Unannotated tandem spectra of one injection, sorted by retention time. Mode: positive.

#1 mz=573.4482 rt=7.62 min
317.1988 [66]
318.2022 [12]
319.2100 [4]
411.3547 [4]
571.4182 [3]
571.4829 [4]
573.4485 [100]

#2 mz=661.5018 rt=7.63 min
109.0734 [2]
193.1014 [3]
251.1094 [1]
313.2641 [1]
349.2267 [13]
350.2290 [3]
383.2343 [3]
405.2558 [5]
406.2536 [2]
491.3667 [3]
495.2580 [1]
507.3604 [5]
659.4776 [4]
661.5021 [100]

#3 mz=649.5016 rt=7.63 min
138.0048 [7]
198.0327 [9]
207.0808 [19]
211.0409 [16]
223.1129 [7]
313.2651 [8]
407.2689 [17]
519.3633 [100]
520.3650 [35]
521.3673 [7]
631.4911 [17]
632.4886 [8]
647.4612 [17]
649.4995 [34]

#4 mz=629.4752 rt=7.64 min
152.0841 [2]
313.2648 [6]
317.2003 [18]
318.2068 [4]
319.2132 [7]
355.0630 [4]
356.0632 [2]
373.2278 [3]
374.2325 [2]
375.2411 [2]
626.4665 [2]
626.5248 [2]
627.4985 [16]
629.4752 [100]

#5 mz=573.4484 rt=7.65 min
299.1862 [3]
317.1982 [59]
318.2022 [12]
319.2130 [6]
411.3579 [4]
473.3569 [3]
571.4999 [3]
573.4480 [100]

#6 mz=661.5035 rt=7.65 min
109.0733 [3]
193.1012 [4]
237.0950 [3]
313.2655 [3]
349.2274 [16]
405.2567 [9]
406.2572 [3]
491.3708 [3]
507.3641 [4]
508.3678 [3]
658.5074 [2]
659.4542 [4]
659.5245 [5]
661.5011 [100]

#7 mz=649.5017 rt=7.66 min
139.0123 [6]
207.0797 [14]
211.0397 [8]
335.2455 [6]
407.2709 [10]
497.3201 [6]
519.3617 [100]
520.3658 [43]
521.3753 [6]
631.4962 [8]
646.5079 [7]
647.4714 [11]
647.5123 [10]
649.4940 [25]

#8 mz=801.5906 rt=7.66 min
109.0737 [3]
184.0543 [7]
335.2112 [6]
489.3547 [3]
505.3498 [3]
543.3339 [3]
545.3420 [7]
629.4777 [6]
630.4800 [5]
633.5110 [4]
673.4620 [3]
798.5763 [6]
799.5699 [13]
801.5882 [100]

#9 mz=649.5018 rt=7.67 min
109.0728 [7]
207.0820 [21]
211.0377 [7]
263.1110 [9]
407.2686 [8]
495.2579 [5]
519.3636 [100]
520.3670 [34]
521.3726 [9]
551.3260 [5]
631.4929 [7]
632.4966 [6]
646.4748 [5]
647.4661 [14]

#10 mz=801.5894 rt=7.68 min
184.0542 [5]
195.0785 [2]
335.2115 [8]
489.3484 [6]
507.3622 [3]
545.3433 [8]
629.4729 [5]
630.4768 [3]
631.4990 [2]
633.5068 [2]
647.4525 [3]
798.5709 [5]
799.5821 [13]
801.5894 [100]

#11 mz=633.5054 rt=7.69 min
296.3183 [4]
319.2123 [4]
324.3522 [26]
325.3591 [5]
352.3864 [26]
353.3868 [4]
618.6910 [10]
619.6897 [3]
630.3741 [8]
630.4797 [7]
630.5387 [4]
631.3955 [4]
631.4899 [83]
633.5056 [100]

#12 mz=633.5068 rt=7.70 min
319.2147 [6]
324.3534 [21]
352.3861 [22]
353.3891 [4]
356.3772 [4]
618.6910 [9]
619.6920 [4]
630.3793 [9]
631.4904 [92]
633.5061 [100]

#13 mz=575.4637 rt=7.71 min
93.0410 [2]
137.1082 [4]
268.2891 [3]
296.3219 [13]
313.2627 [4]
317.1989 [12]
319.2147 [33]
320.2166 [10]
324.3516 [10]
352.3906 [4]
562.6321 [4]
572.4937 [5]
573.4499 [21]
575.4628 [100]

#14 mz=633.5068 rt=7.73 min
319.2139 [8]
324.3535 [11]
352.3840 [10]
630.3754 [8]
631.3773 [4]
631.4907 [100]
633.5060 [83]

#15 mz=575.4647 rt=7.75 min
109.0746 [5]
268.2850 [7]
296.3188 [12]
317.2021 [4]
319.2147 [32]
320.2192 [8]
324.3514 [10]
352.3887 [7]
562.6311 [7]
572.5042 [8]
573.2979 [4]
573.4524 [19]
573.5163 [7]
575.4629 [100]

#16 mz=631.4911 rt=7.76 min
313.2648 [4]
319.2148 [10]
320.2170 [2]
321.2281 [3]
324.3531 [3]
352.3841 [2]
375.2440 [4]
377.2586 [2]
629.3731 [33]
629.4835 [2]
631.4908 [100]

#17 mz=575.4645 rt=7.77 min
109.0753 [4]
123.0924 [7]
292.2181 [4]
296.3188 [17]
319.2155 [33]
320.2138 [6]
324.3541 [23]
352.3835 [7]
562.6228 [8]
572.4982 [6]
573.4470 [9]
573.4894 [8]
573.5125 [9]
575.4625 [100]

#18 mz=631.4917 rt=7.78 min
313.2616 [3]
314.2656 [1]
319.2140 [11]
320.2189 [2]
321.2288 [2]
324.3527 [3]
349.2299 [1]
352.3853 [2]
375.2455 [4]
376.2479 [1]
377.2560 [1]
629.3738 [27]
629.5208 [1]
631.4911 [100]

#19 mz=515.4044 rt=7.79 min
256.2494 [13]
257.2551 [3]
274.2592 [2]
283.2516 [12]
284.2538 [3]
483.3775 [51]
484.3828 [19]
485.3908 [3]
512.5023 [8]
513.4227 [3]
513.5054 [6]
515.4031 [100]

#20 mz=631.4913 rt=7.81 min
313.2631 [3]
319.2148 [17]
320.2171 [3]
321.2281 [2]
324.3525 [2]
349.2264 [1]
352.3864 [2]
375.2436 [4]
474.3063 [2]
530.3757 [2]
629.3732 [27]
629.5188 [2]
629.5422 [2]
631.4911 [100]

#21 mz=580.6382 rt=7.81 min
268.2846 [7]
296.3193 [15]
297.3206 [3]
300.3175 [2]
324.3515 [13]
325.3568 [5]
328.3459 [2]
352.3857 [6]
353.3925 [2]
562.6246 [7]
563.6331 [4]
577.4640 [2]
578.6592 [17]
580.6381 [100]

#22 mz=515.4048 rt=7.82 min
95.0575 [5]
109.0743 [4]
256.2499 [30]
257.2525 [5]
283.2500 [28]
284.2517 [8]
483.3775 [81]
484.3788 [22]
485.3802 [4]
512.5036 [16]
513.3965 [5]
513.4324 [5]
513.5034 [13]
515.4031 [100]

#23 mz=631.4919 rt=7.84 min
313.2635 [4]
319.2141 [17]
320.2190 [3]
321.2279 [2]
324.3526 [2]
352.3844 [3]
375.2442 [7]
376.2492 [2]
474.3083 [3]
530.3765 [2]
629.3723 [9]
629.4944 [2]
629.5471 [2]
631.4909 [100]

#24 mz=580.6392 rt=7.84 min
268.2881 [6]
296.3197 [16]
297.3238 [4]
300.3082 [2]
324.3525 [19]
325.3546 [4]
328.3491 [1]
352.3864 [7]
353.3873 [2]
562.6295 [8]
563.6287 [3]
577.4732 [1]
578.6605 [19]
580.6392 [100]

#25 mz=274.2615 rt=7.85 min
88.0448 [14]
100.0493 [8]
102.1360 [5]
106.0585 [9]
254.2347 [13]
256.2508 [23]
274.2615 [100]

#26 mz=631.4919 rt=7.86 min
313.2624 [4]
319.2142 [25]
320.2173 [4]
324.3489 [4]
352.3842 [5]
375.2433 [13]
474.3102 [9]
475.3157 [4]
530.3743 [8]
531.3757 [3]
586.4391 [6]
587.4413 [3]
629.5410 [3]
631.4907 [100]

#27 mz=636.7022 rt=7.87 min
296.3206 [1]
319.2146 [1]
324.3525 [18]
325.3559 [5]
328.3499 [2]
352.3857 [16]
353.3883 [4]
356.3783 [1]
380.4157 [1]
618.6913 [5]
619.6942 [2]
633.5017 [6]
634.5063 [4]
636.7021 [100]

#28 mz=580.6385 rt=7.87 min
268.2885 [6]
269.2902 [2]
296.3205 [17]
297.3227 [4]
300.3128 [3]
324.3536 [18]
325.3554 [5]
328.3459 [2]
352.3868 [6]
353.3896 [2]
562.6284 [6]
563.6292 [4]
578.6588 [21]
580.6378 [100]

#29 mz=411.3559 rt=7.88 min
81.0382 [10]
95.0570 [5]
97.0719 [5]
109.0734 [6]
135.0921 [8]
157.0781 [12]
161.0776 [10]
163.1268 [7]
175.0897 [9]
177.1450 [6]
179.0456 [9]
211.1300 [9]
409.2123 [9]
411.3562 [100]

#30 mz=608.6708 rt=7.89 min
282.3030 [1]
296.3205 [22]
297.3234 [5]
300.3152 [2]
324.3513 [1]
338.3683 [1]
352.3857 [21]
353.3880 [5]
356.3811 [2]
590.6592 [7]
591.6644 [4]
606.6904 [1]
608.6707 [100]

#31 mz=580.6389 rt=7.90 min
268.2876 [7]
269.2916 [2]
282.3010 [1]
296.3208 [15]
297.3235 [3]
324.3521 [16]
325.3565 [5]
352.3847 [7]
353.3852 [2]
562.6274 [6]
563.6300 [5]
578.5695 [2]
578.6586 [17]
580.6393 [100]

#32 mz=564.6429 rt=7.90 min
95.0558 [1]
109.0729 [1]
208.1894 [7]
239.2234 [1]
283.2498 [3]
284.2825 [2]
311.2836 [2]
312.3129 [1]
406.2985 [3]
561.3948 [3]
561.4531 [3]
562.4400 [2]
562.5169 [2]
564.6437 [100]

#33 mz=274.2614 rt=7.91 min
88.0456 [17]
91.0246 [7]
100.0461 [8]
102.0623 [6]
106.0569 [7]
212.2222 [6]
254.2347 [17]
256.2511 [25]
272.2456 [5]
274.2608 [100]

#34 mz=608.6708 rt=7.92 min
296.3198 [23]
297.3238 [6]
300.3150 [2]
324.3526 [1]
338.3699 [2]
352.3861 [21]
353.3896 [6]
356.3818 [2]
590.6592 [8]
591.6638 [3]
606.6533 [1]
606.6877 [1]
608.6705 [100]

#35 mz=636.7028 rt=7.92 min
324.3530 [15]
325.3580 [4]
328.3457 [3]
338.3683 [2]
352.3849 [14]
353.3899 [4]
356.3785 [2]
380.4146 [1]
618.6893 [5]
619.6943 [3]
620.6931 [1]
633.5107 [2]
634.5057 [2]
636.7015 [100]

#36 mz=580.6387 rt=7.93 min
268.2871 [8]
269.2927 [1]
296.3195 [17]
297.3230 [4]
324.3528 [18]
325.3564 [4]
326.3608 [2]
328.3489 [2]
352.3842 [7]
353.3884 [2]
562.6261 [8]
563.6295 [2]
578.6605 [21]
580.6382 [100]

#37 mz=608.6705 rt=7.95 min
282.3038 [1]
296.3200 [22]
297.3239 [5]
300.3166 [2]
324.3542 [1]
338.3685 [1]
352.3857 [22]
353.3885 [5]
356.3789 [2]
590.6587 [6]
591.6651 [3]
608.6703 [100]

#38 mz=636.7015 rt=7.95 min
296.3168 [2]
324.3534 [17]
325.3568 [4]
328.3505 [3]
338.3729 [1]
352.3853 [17]
353.3890 [5]
356.3765 [2]
380.4228 [1]
618.6929 [8]
619.6935 [3]
633.5131 [3]
634.5085 [1]
636.7023 [100]

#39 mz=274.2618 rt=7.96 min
106.0601 [5]
212.2220 [9]
230.2316 [6]
254.2340 [18]
256.2491 [22]
257.2522 [5]
274.2606 [100]

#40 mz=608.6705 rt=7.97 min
282.3025 [1]
296.3200 [22]
297.3238 [6]
300.3143 [2]
324.3522 [1]
352.3858 [23]
353.3897 [6]
356.3825 [2]
590.6600 [7]
591.6619 [3]
592.6658 [1]
606.6870 [1]
608.6700 [100]

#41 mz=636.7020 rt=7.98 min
296.3187 [1]
324.3537 [15]
325.3549 [6]
328.3475 [2]
352.3872 [15]
353.3887 [4]
356.3773 [1]
380.4140 [1]
618.6900 [8]
619.6967 [4]
633.5174 [2]
634.4758 [1]
634.5485 [1]
636.7021 [100]

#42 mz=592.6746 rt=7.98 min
209.0634 [1]
283.2479 [1]
284.3191 [1]
311.2867 [1]
319.2106 [1]
533.2457 [1]
589.3089 [1]
589.4905 [1]
590.4395 [1]
590.4891 [1]
590.6564 [1]
592.6750 [100]

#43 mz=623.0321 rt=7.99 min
289.9317 [7]
331.9441 [7]
351.9500 [7]
393.9640 [17]
413.9723 [13]
415.9666 [13]
455.9816 [16]
475.9897 [19]
477.9872 [34]
540.0045 [80]
541.0040 [10]
558.0145 [30]
620.7062 [92]
623.0313 [100]

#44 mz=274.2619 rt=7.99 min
88.0453 [11]
102.0635 [9]
106.0599 [6]
212.2208 [5]
230.2301 [5]
231.2353 [4]
254.2363 [10]
256.2500 [21]
257.2537 [4]
274.2613 [100]

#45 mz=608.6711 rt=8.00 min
296.3202 [24]
297.3237 [5]
300.3157 [3]
324.3527 [2]
338.3689 [1]
352.3853 [22]
353.3896 [5]
356.3802 [3]
590.6599 [6]
591.6620 [3]
608.6707 [100]

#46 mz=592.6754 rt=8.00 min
209.0636 [1]
284.3174 [1]
296.3239 [1]
338.3722 [1]
340.3859 [1]
352.3106 [1]
533.2578 [1]
589.4018 [1]
589.4417 [1]
589.5428 [1]
590.4977 [1]
590.5593 [1]
590.6580 [1]
592.6752 [100]

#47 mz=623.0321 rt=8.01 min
289.9345 [6]
331.9442 [10]
351.9508 [8]
393.9643 [19]
413.9694 [12]
415.9665 [11]
455.9821 [16]
475.9899 [20]
477.9861 [40]
540.0040 [94]
541.0105 [13]
558.0151 [27]
620.7070 [100]
623.0322 [100]

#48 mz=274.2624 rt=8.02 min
102.0620 [5]
106.0588 [15]
230.2366 [4]
254.2302 [14]
256.2538 [9]
272.2464 [5]
274.2613 [100]

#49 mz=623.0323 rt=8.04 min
331.9470 [8]
351.9516 [8]
393.9630 [17]
413.9707 [9]
415.9630 [10]
455.9809 [20]
457.9796 [5]
475.9890 [15]
477.9855 [34]
540.0047 [77]
541.0093 [5]
558.0157 [24]
620.7065 [79]
623.0312 [100]

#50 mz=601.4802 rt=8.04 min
107.0563 [4]
195.0818 [3]
275.1114 [8]
292.2881 [4]
317.1985 [70]
318.2003 [20]
319.2172 [5]
501.3989 [4]
598.5331 [7]
598.5895 [5]
599.4243 [4]
599.4908 [15]
599.5372 [14]
601.4801 [100]

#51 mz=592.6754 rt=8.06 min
209.0629 [1]
284.3178 [1]
312.3163 [1]
338.3746 [1]
340.3828 [1]
352.3114 [1]
533.2563 [1]
534.2593 [1]
589.3901 [1]
589.4772 [1]
589.5060 [1]
590.4751 [1]
590.5547 [1]
592.6754 [100]

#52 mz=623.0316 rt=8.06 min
125.9647 [4]
331.9419 [11]
351.9513 [8]
393.9650 [21]
413.9728 [11]
415.9643 [11]
455.9834 [16]
475.9915 [19]
477.9854 [33]
540.0041 [83]
541.0079 [8]
558.0148 [27]
620.7063 [92]
623.0315 [100]

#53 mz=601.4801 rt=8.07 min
233.2070 [4]
275.1111 [13]
304.2173 [4]
317.1971 [60]
318.2057 [14]
320.2845 [4]
347.2502 [5]
426.3714 [5]
501.3962 [5]
583.5568 [4]
598.4521 [6]
598.5391 [7]
599.5273 [17]
601.4790 [100]

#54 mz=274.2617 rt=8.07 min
88.0458 [11]
106.0601 [7]
212.2214 [4]
230.1235 [4]
230.2335 [5]
254.2327 [12]
255.2396 [6]
256.2499 [11]
274.2616 [100]

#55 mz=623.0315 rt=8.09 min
331.9439 [8]
351.9501 [7]
393.9655 [21]
413.9712 [11]
415.9658 [13]
455.9833 [14]
457.9771 [8]
475.9877 [18]
477.9856 [35]
540.0051 [87]
541.0061 [9]
558.0163 [28]
620.7070 [100]
623.0315 [96]

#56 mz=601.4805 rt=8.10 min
195.0788 [4]
299.1855 [4]
317.1989 [71]
318.1996 [17]
319.2126 [9]
501.3918 [8]
582.5087 [5]
598.4489 [8]
598.5067 [5]
598.5522 [6]
598.6057 [6]
599.4577 [9]
599.5344 [28]
601.4825 [100]

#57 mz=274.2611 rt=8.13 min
70.0344 [6]
88.0452 [10]
102.0613 [5]
106.0573 [14]
213.2203 [5]
218.0931 [6]
254.2321 [13]
256.2478 [16]
257.2556 [12]
274.2616 [100]

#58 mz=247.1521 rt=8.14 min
107.0326 [11]
124.0614 [100]
148.0645 [23]
165.0924 [11]

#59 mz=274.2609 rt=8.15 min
88.0469 [10]
95.0567 [5]
102.0623 [6]
106.0583 [11]
254.2393 [11]
256.2497 [22]
274.2616 [100]

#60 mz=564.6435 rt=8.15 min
206.1729 [2]
208.1882 [4]
251.1102 [1]
283.2509 [1]
284.2843 [2]
311.2820 [3]
312.3148 [2]
561.3066 [1]
561.4647 [2]
561.5211 [1]
562.4028 [2]
562.4507 [3]
562.5081 [2]
564.6415 [100]

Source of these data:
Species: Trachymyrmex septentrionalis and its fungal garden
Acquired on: impact HD
Material: fungus garden
Latitude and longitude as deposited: 39.71 N, 74.56 W
Extract: dichloromethane:methanol 2:1
Chamber: top
Study: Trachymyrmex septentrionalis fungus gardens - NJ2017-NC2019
